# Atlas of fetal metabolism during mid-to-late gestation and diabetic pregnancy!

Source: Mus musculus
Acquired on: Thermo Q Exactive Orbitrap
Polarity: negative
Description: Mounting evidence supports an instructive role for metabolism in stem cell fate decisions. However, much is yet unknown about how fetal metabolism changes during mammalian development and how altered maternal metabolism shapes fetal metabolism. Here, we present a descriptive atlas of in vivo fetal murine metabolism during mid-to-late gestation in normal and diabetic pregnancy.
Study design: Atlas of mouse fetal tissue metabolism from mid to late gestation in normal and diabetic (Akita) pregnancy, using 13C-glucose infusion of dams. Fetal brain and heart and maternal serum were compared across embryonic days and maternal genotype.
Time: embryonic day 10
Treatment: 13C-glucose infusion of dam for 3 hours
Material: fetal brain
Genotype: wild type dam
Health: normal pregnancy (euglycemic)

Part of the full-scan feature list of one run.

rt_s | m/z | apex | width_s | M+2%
310 | 146.091 | 3.6e4 | 29 | -
310 | 253.031 | 3.0e4 | 35 | -
310 | 184.951 | 2.6e4 | 92 | -
310 | 182.056 | 2.3e4 | 16 | -
313 | 126.904 | 1.6e5 | 22 | -
313 | 155.045 | 6.8e4 | 32 | -
313 | 368.072 | 4.1e4 | 19 | -
313 | 316.116 | 3.4e4 | 13 | -
313 | 229.107 | 2.4e4 | 45 | -
313 | 347.036 | 1.5e4 | 19 | -
313 | 164.954 | 1.5e4 | 137 | -
313 | 154.050 | 1.5e4 | 22 | -
313 | 182.012 | 1.4e4 | 22 | -
317 | 346.090 | 1.8e5 | 19 | -
317 | 344.074 | 1.0e5 | 16 | -
317 | 403.111 | 1.0e5 | 16 | -
317 | 259.129 | 7.3e4 | 38 | -
317 | 355.054 | 4.9e4 | 13 | -
317 | 190.035 | 4.6e4 | 210 | -
317 | 437.168 | 3.7e4 | 38 | -
317 | 102.037 | 3.5e4 | 290 | -
317 | 389.084 | 3.4e4 | 22 | -
317 | 77.013 | 1.6e4 | 127 | -
317 | 203.055 | 1.4e4 | 57 | -
320 | 199.029 | 3.2e5 | 29 | -
320 | 390.080 | 9.8e4 | 35 | -
320 | 182.991 | 9.6e4 | 41 | -
320 | 302.014 | 9.4e4 | 38 | -
320 | 325.035 | 9.1e4 | 19 | -
320 | 182.956 | 7.5e4 | 95 | -
320 | 399.060 | 6.5e4 | 16 | -
320 | 199.073 | 6.2e4 | 32 | -
320 | 399.116 | 5.0e4 | 25 | -
320 | 254.995 | 4.8e4 | 38 | -
320 | 99.007 | 3.8e4 | 25 | -
320 | 373.053 | 3.7e4 | 19 | -
320 | 537.087 | 3.3e4 | 16 | -
320 | 277.014 | 2.9e4 | 31 | -
320 | 355.090 | 1.7e4 | 16 | -
320 | 297.152 | 1.5e4 | 76 | -
320 | 253.217 | 1.5e4 | 45 | -
323 | 389.048 | 2.5e5 | 28 | -
323 | 503.055 | 1.8e5 | 25 | -
323 | 477.059 | 1.8e5 | 22 | -
323 | 80.973 | 1.3e5 | 19 | -
323 | 225.033 | 1.3e5 | 35 | -
323 | 265.009 | 1.1e5 | 44 | -
323 | 406.071 | 1.0e5 | 25 | -
323 | 182.938 | 8.8e4 | 53 | -
323 | 437.039 | 5.3e4 | 32 | -
323 | 607.112 | 5.2e4 | 19 | -
323 | 637.079 | 4.2e4 | 22 | -
323 | 502.059 | 3.9e4 | 25 | -
323 | 459.048 | 3.9e4 | 19 | -
323 | 425.078 | 3.8e4 | 22 | -
323 | 821.151 | 3.8e4 | 16 | -
323 | 184.986 | 3.5e4 | 48 | -
323 | 511.041 | 3.4e4 | 22 | -
323 | 581.032 | 3.2e4 | 28 | -
323 | 224.037 | 3.1e4 | 35 | -
323 | 99.771 | 3.0e4 | 22 | -
323 | 854.176 | 2.6e4 | 16 | -
323 | 485.045 | 2.4e4 | 13 | -
323 | 167.034 | 2.3e4 | 22 | -
323 | 615.015 | 2.2e4 | 19 | -
323 | 459.020 | 2.0e4 | 22 | -
323 | 80.010 | 1.2e4 | 61 | -
326 | 621.109 | 3.0e5 | 25 | -
326 | 199.046 | 2.7e5 | 28 | -
326 | 157.024 | 1.4e5 | 38 | -
326 | 610.169 | 1.2e5 | 28 | -
326 | 199.049 | 9.6e4 | 28 | -
326 | 399.109 | 8.9e4 | 25 | -
326 | 420.127 | 7.8e4 | 41 | -
326 | 643.091 | 7.7e4 | 28 | -
326 | 146.081 | 7.4e4 | 28 | -
326 | 357.069 | 7.1e4 | 25 | -
326 | 393.116 | 6.3e4 | 31 | -
326 | 629.094 | 6.2e4 | 25 | -
326 | 399.103 | 6.0e4 | 22 | -
326 | 203.030 | 5.7e4 | 25 | -
326 | 293.114 | 5.1e4 | 35 | -
326 | 599.126 | 4.6e4 | 19 | -
326 | 832.196 | 4.5e4 | 22 | -
326 | 199.052 | 4.4e4 | 28 | -
326 | 843.133 | 3.9e4 | 19 | -
326 | 191.008 | 3.8e4 | 35 | -
326 | 199.012 | 3.4e4 | 31 | -
326 | 317.017 | 3.3e4 | 22 | -
326 | 434.159 | 3.2e4 | 29 | -
326 | 433.020 | 2.4e4 | 16 | -
326 | 398.973 | 2.2e4 | 13 | -
326 | 628.097 | 1.7e4 | 13 | -
326 | 113.059 | 1.7e4 | 114 | -
326 | 390.860 | 1.7e4 | 16 | -
326 | 510.044 | 1.6e4 | 22 | -
326 | 384.106 | 1.5e4 | 19 | -
326 | 276.985 | 1.4e4 | 31 | -
326 | 428.052 | 1.4e4 | 13 | -
329 | 199.046 | 2.0e5 | 35 | -
329 | 198.964 | 1.9e5 | 25 | -
329 | 399.052 | 1.5e5 | 25 | -
329 | 96.976 | 8.1e4 | 242 | -
329 | 242.077 | 6.8e4 | 31 | -
329 | 632.150 | 6.8e4 | 31 | -
329 | 363.105 | 6.6e4 | 28 | -
329 | 191.049 | 6.3e4 | 25 | -
329 | 236.993 | 6.3e4 | 38 | -
329 | 399.294 | 6.3e4 | 25 | -
329 | 411.128 | 6.0e4 | 38 | -
329 | 78.957 | 5.1e4 | 38 | -
329 | 190.950 | 5.0e4 | 38 | -
329 | 239.017 | 4.4e4 | 35 | -
329 | 398.876 | 4.2e4 | 12 | -
329 | 199.060 | 3.3e4 | 41 | -
329 | 129.034 | 2.8e4 | 28 | -
329 | 324.993 | 2.6e4 | 41 | -
329 | 381.988 | 2.3e4 | 38 | -
329 | 159.031 | 2.3e4 | 32 | -
329 | 190.983 | 1.8e4 | 31 | -
329 | 200.002 | 1.8e4 | 117 | -
329 | 495.037 | 1.5e4 | 22 | -
332 | 199.008 | 2.7e5 | 32 | -
332 | 298.962 | 2.4e5 | 19 | -
332 | 443.046 | 9.3e4 | 35 | -
332 | 182.954 | 8.5e4 | 150 | -
332 | 199.076 | 7.0e4 | 25 | -
332 | 116.927 | 6.9e4 | 28 | -
332 | 191.010 | 5.9e4 | 31 | -
332 | 429.049 | 5.4e4 | 35 | -
332 | 391.032 | 5.3e4 | 16 | -
332 | 158.028 | 4.3e4 | 38 | -
332 | 398.053 | 4.2e4 | 19 | -
332 | 113.034 | 4.0e4 | 38 | -
332 | 116.037 | 3.5e4 | 22 | -
332 | 413.045 | 3.1e4 | 22 | -
332 | 297.014 | 2.9e4 | 35 | -
332 | 128.979 | 2.6e4 | 32 | -
332 | 261.005 | 2.5e4 | 22 | -
332 | 166.030 | 2.2e4 | 76 | -
332 | 659.061 | 1.8e4 | 22 | -
332 | 618.155 | 1.6e4 | 19 | -
332 | 390.035 | 1.6e4 | 12 | -
332 | 185.044 | 1.5e4 | 63 | -
332 | 144.065 | 1.5e4 | 66 | -
332 | 240.143 | 1.5e4 | 98 | -
336 | 199.111 | 2.7e5 | 16 | -
336 | 199.005 | 2.6e5 | 35 | -
336 | 443.106 | 2.0e5 | 22 | -
336 | 85.028 | 1.6e5 | 50 | -
336 | 199.065 | 1.4e5 | 22 | -
336 | 293.997 | 1.3e5 | 37 | -
336 | 183.028 | 1.1e5 | 69 | -
336 | 99.007 | 8.9e4 | 34 | -
336 | 182.987 | 7.1e4 | 28 | -
336 | 199.057 | 5.7e4 | 25 | -
336 | 199.019 | 5.5e4 | 28 | -
336 | 128.070 | 5.0e4 | 31 | -
336 | 116.057 | 4.8e4 | 16 | -
336 | 116.104 | 4.7e4 | 22 | -
336 | 184.934 | 3.4e4 | 25 | -
336 | 185.027 | 3.2e4 | 89 | -
336 | 432.106 | 2.5e4 | 41 | -
336 | 94.969 | 2.5e4 | 35 | -
336 | 373.100 | 2.4e4 | 19 | -
336 | 217.107 | 2.4e4 | 66 | -
336 | 158.045 | 2.3e4 | 44 | -
336 | 217.015 | 2.2e4 | 28 | -
336 | 172.997 | 2.1e4 | 28 | -
336 | 379.100 | 2.0e4 | 25 | -
336 | 260.999 | 2.0e4 | 35 | -
336 | 514.098 | 1.9e4 | 38 | -
336 | 621.212 | 1.8e4 | 31 | -
336 | 421.130 | 1.7e4 | 16 | -
336 | 510.958 | 1.7e4 | 28 | -
336 | 401.056 | 1.6e4 | 12 | -
336 | 465.027 | 1.6e4 | 25 | -
336 | 480.112 | 1.5e4 | 16 | -
336 | 654.133 | 1.4e4 | 22 | -
336 | 112.039 | 1.4e4 | 121 | -
336 | 261.149 | 1.4e4 | 60 | -
339 | 243.062 | 2.7e5 | 31 | 6
339 | 380.988 | 1.5e5 | 44 | -
339 | 388.080 | 8.2e4 | 44 | -
339 | 353.040 | 8.2e4 | 19 | -
339 | 261.012 | 6.6e4 | 41 | -
339 | 191.028 | 6.0e4 | 34 | -
339 | 190.947 | 5.1e4 | 31 | -
339 | 379.991 | 3.8e4 | 41 | -
339 | 576.162 | 3.1e4 | 22 | -
339 | 152.533 | 2.9e4 | 38 | -
339 | 93.044 | 2.6e4 | 34 | -
339 | 305.001 | 2.5e4 | 41 | -
339 | 458.965 | 2.4e4 | 38 | -
339 | 326.983 | 2.4e4 | 35 | -
339 | 603.014 | 2.2e4 | 31 | -
339 | 166.078 | 2.0e4 | 25 | -
339 | 435.088 | 1.9e4 | 28 | -
339 | 168.057 | 1.6e4 | 124 | -
339 | 191.037 | 1.4e4 | 22 | -
342 | 372.970 | 2.9e5 | 31 | -
342 | 171.065 | 2.0e5 | 38 | -
342 | 450.979 | 1.3e5 | 44 | -
342 | 150.041 | 4.9e4 | 34 | -
342 | 215.055 | 4.9e4 | 37 | -
342 | 375.021 | 3.6e4 | 25 | -
342 | 116.066 | 2.9e4 | 22 | -
342 | 286.991 | 2.5e4 | 38 | -
342 | 450.947 | 1.9e4 | 31 | -
342 | 345.022 | 1.7e4 | 22 | -
342 | 114.957 | 1.6e4 | 121 | -
342 | 131.070 | 1.5e4 | 60 | -
342 | 251.003 | 1.2e4 | 16 | -
345 | 199.112 | 1.3e5 | 13 | -
345 | 425.104 | 7.3e4 | 22 | -
345 | 371.974 | 7.1e4 | 28 | -
345 | 116.038 | 3.0e4 | 19 | -
345 | 127.075 | 2.9e4 | 50 | -
345 | 402.970 | 1.8e4 | 38 | -
345 | 402.106 | 1.5e4 | 22 | -
345 | 253.217 | 1.1e4 | 51 | -
348 | 376.117 | 2.4e5 | 31 | -
348 | 233.077 | 1.5e5 | 28 | -
348 | 173.055 | 6.6e4 | 37 | -
348 | 143.045 | 6.4e4 | 28 | -
348 | 364.984 | 5.6e4 | 31 | -
348 | 296.073 | 4.1e4 | 28 | -
348 | 174.977 | 3.2e4 | 25 | -
348 | 213.001 | 2.1e4 | 25 | -
348 | 231.123 | 1.8e4 | 13 | -
348 | 279.098 | 1.7e4 | 22 | -
348 | 129.003 | 1.7e4 | 16 | -
348 | 412.108 | 1.4e4 | 25 | -
348 | 100.003 | 1.1e4 | 54 | -
351 | 165.076 | 5.4e4 | 25 | -
351 | 298.913 | 4.1e4 | 54 | -
351 | 632.172 | 4.1e4 | 124 | -
351 | 122.974 | 4.0e4 | 69 | -
351 | 364.083 | 3.3e4 | 25 | -
351 | 192.087 | 3.3e4 | 25 | -
351 | 134.972 | 3.1e4 | 31 | -
351 | 151.025 | 3.1e4 | 28 | -
351 | 140.985 | 2.8e4 | 88 | -
351 | 184.894 | 2.8e4 | 31 | -
351 | 387.080 | 2.6e4 | 19 | -
351 | 128.980 | 2.4e4 | 25 | -
351 | 94.955 | 2.3e4 | 86 | -
351 | 166.060 | 1.8e4 | 28 | -
351 | 480.139 | 1.7e4 | 25 | -
351 | 138.940 | 1.6e4 | 48 | -
351 | 365.122 | 1.5e4 | 16 | -
351 | 355.097 | 1.5e4 | 12 | -
351 | 398.099 | 1.5e4 | 16 | -
351 | 209.090 | 1.3e4 | 16 | -
351 | 125.034 | 1.3e4 | 16 | -
354 | 168.077 | 1.1e5 | 28 | -
354 | 206.046 | 1.1e5 | 60 | -
354 | 182.899 | 8.4e4 | 47 | -
354 | 114.022 | 5.1e4 | 28 | -
354 | 172.045 | 3.9e4 | 25 | -
354 | 185.056 | 3.8e4 | 31 | -
354 | 390.981 | 3.5e4 | 44 | -
354 | 182.998 | 3.3e4 | 76 | -
354 | 784.148 | 3.2e4 | 25 | -
354 | 251.101 | 2.6e4 | 22 | -
354 | 188.023 | 2.5e4 | 22 | -
354 | 238.030 | 2.3e4 | 15 | -
354 | 290.029 | 2.0e4 | 54 | -
354 | 166.956 | 2.0e4 | 66 | -
354 | 283.078 | 1.9e4 | 31 | -
354 | 215.046 | 1.8e4 | 44 | -
354 | 272.018 | 1.8e4 | 51 | -
354 | 470.008 | 1.7e4 | 19 | -
354 | 260.012 | 1.7e4 | 12 | -
354 | 212.038 | 1.6e4 | 12 | -
354 | 303.099 | 1.3e4 | 15 | -
354 | 169.086 | 1.2e4 | 48 | -
354 | 266.010 | 1.1e4 | 19 | -
354 | 236.004 | 1.1e4 | 19 | -
354 | 204.912 | 1.1e4 | 25 | -
358 | 187.108 | 8.1e4 | 28 | -
358 | 326.960 | 5.8e4 | 25 | -
358 | 184.967 | 5.6e4 | 245 | -
358 | 171.076 | 4.2e4 | 38 | -
358 | 154.047 | 3.3e4 | 22 | -
358 | 402.092 | 2.7e4 | 15 | -
358 | 210.043 | 2.4e4 | 19 | -
358 | 175.071 | 2.1e4 | 38 | -
358 | 342.042 | 2.1e4 | 19 | -
358 | 253.995 | 1.5e4 | 15 | -
358 | 115.051 | 1.3e4 | 19 | -
358 | 269.099 | 1.3e4 | 15 | -
360 | 149.044 | 2.8e5 | 31 | -
360 | 105.018 | 1.6e5 | 31 | -
360 | 179.034 | 1.0e5 | 34 | -
360 | 288.021 | 7.0e4 | 25 | -
360 | 194.905 | 7.0e4 | 31 | -
360 | 235.953 | 6.8e4 | 28 | -
360 | 114.087 | 6.4e4 | 22 | -
360 | 242.040 | 6.1e4 | 25 | -
360 | 282.084 | 5.5e4 | 28 | -
360 | 413.135 | 4.9e4 | 22 | -
360 | 114.051 | 3.3e4 | 25 | -
360 | 411.089 | 3.2e4 | 41 | -
360 | 114.051 | 2.4e4 | 22 | -
360 | 317.111 | 2.3e4 | 15 | -
360 | 202.071 | 2.2e4 | 34 | -
360 | 152.020 | 2.1e4 | 28 | -
360 | 310.129 | 2.0e4 | 44 | -
360 | 222.043 | 2.0e4 | 25 | -
360 | 310.901 | 1.7e4 | 48 | -
360 | 215.103 | 1.7e4 | 15 | -
360 | 339.093 | 1.6e4 | 12 | -
360 | 245.102 | 1.5e4 | 35 | -
360 | 193.050 | 1.4e4 | 15 | -
360 | 164.034 | 1.4e4 | 19 | -
360 | 342.133 | 1.3e4 | 19 | -
360 | 304.980 | 1.2e4 | 12 | -
360 | 136.990 | 1.2e4 | 31 | -
364 | 202.047 | 2.7e5 | 22 | -
364 | 391.154 | 1.8e5 | 25 | -
364 | 151.060 | 1.8e5 | 28 | -
364 | 383.122 | 1.4e5 | 19 | -
364 | 212.022 | 5.0e4 | 28 | -
364 | 114.068 | 3.9e4 | 31 | -
364 | 145.060 | 3.0e4 | 35 | -
364 | 95.004 | 2.8e4 | 92 | -
364 | 218.022 | 2.4e4 | 22 | -
364 | 325.143 | 2.2e4 | 35 | -
364 | 405.103 | 2.0e4 | 12 | -
364 | 244.118 | 1.7e4 | 54 | -
364 | 148.032 | 1.7e4 | 57 | -
364 | 399.095 | 1.7e4 | 15 | -
364 | 432.008 | 1.6e4 | 12 | -
364 | 276.054 | 1.5e4 | 15 | -
364 | 258.014 | 1.4e4 | 12 | -
364 | 337.897 | 1.3e4 | 22 | -
364 | 313.930 | 1.1e4 | 19 | -
367 | 354.031 | 2.4e5 | 22 | 6
367 | 76.969 | 1.2e5 | 243 | -
367 | 128.009 | 1.1e5 | 28 | -
367 | 132.029 | 9.4e4 | 44 | -
367 | 215.092 | 6.0e4 | 41 | -
367 | 300.039 | 3.8e4 | 64 | -
367 | 305.011 | 3.5e4 | 28 | -
367 | 420.144 | 3.0e4 | 31 | -
367 | 94.991 | 2.7e4 | 89 | -
367 | 205.081 | 2.7e4 | 31 | -
367 | 154.024 | 2.0e4 | 38 | -
367 | 372.093 | 1.3e4 | 15 | -
367 | 295.083 | 1.1e4 | 13 | -
370 | 270.065 | 1.2e5 | 32 | -
370 | 154.946 | 8.0e4 | 51 | -
370 | 182.935 | 6.3e4 | 32 | -
370 | 363.153 | 5.8e4 | 23 | -
370 | 174.954 | 4.1e4 | 44 | -
370 | 182.996 | 3.6e4 | 41 | -
370 | 141.066 | 3.2e4 | 25 | -
370 | 166.021 | 3.1e4 | 140 | -
370 | 339.191 | 2.9e4 | 19 | -
370 | 162.039 | 2.4e4 | 38 | -
370 | 114.018 | 2.1e4 | 61 | -
370 | 158.016 | 2.1e4 | 32 | -
370 | 140.001 | 2.0e4 | 29 | -
370 | 552.258 | 2.0e4 | 16 | -
370 | 180.038 | 2.0e4 | 13 | -
370 | 163.039 | 1.5e4 | 22 | -
370 | 191.046 | 1.4e4 | 19 | -
370 | 86.023 | 1.2e4 | 35 | -
370 | 226.953 | 1.1e4 | 22 | -
373 | 341.171 | 1.6e5 | 19 | -
373 | 252.108 | 1.3e5 | 26 | -
373 | 277.086 | 8.6e4 | 26 | -
373 | 88.039 | 7.4e4 | 35 | -
373 | 131.045 | 7.4e4 | 31 | -
373 | 118.050 | 5.7e4 | 48 | -
373 | 343.062 | 4.6e4 | 38 | -
373 | 120.065 | 4.2e4 | 22 | -
373 | 159.076 | 3.3e4 | 26 | -
373 | 155.020 | 2.9e4 | 29 | -
373 | 154.013 | 2.6e4 | 35 | -
373 | 323.098 | 2.3e4 | 23 | -
373 | 135.023 | 2.1e4 | 22 | -
373 | 169.049 | 1.7e4 | 26 | -
373 | 263.113 | 1.6e4 | 28 | -
373 | 361.174 | 1.6e4 | 13 | -
373 | 201.087 | 1.4e4 | 19 | -
373 | 256.085 | 1.3e4 | 19 | -
373 | 236.023 | 1.3e4 | 19 | -
376 | 220.118 | 1.4e5 | 26 | -
376 | 348.086 | 1.2e5 | 19 | 15
376 | 417.151 | 9.6e4 | 19 | -
376 | 157.013 | 8.5e4 | 38 | -
376 | 158.117 | 8.2e4 | 26 | -
376 | 327.159 | 8.1e4 | 29 | -
376 | 99.044 | 6.6e4 | 29 | -
376 | 160.097 | 4.1e4 | 22 | -
376 | 203.103 | 3.8e4 | 22 | -
376 | 83.012 | 3.4e4 | 29 | -
376 | 336.060 | 3.4e4 | 32 | -
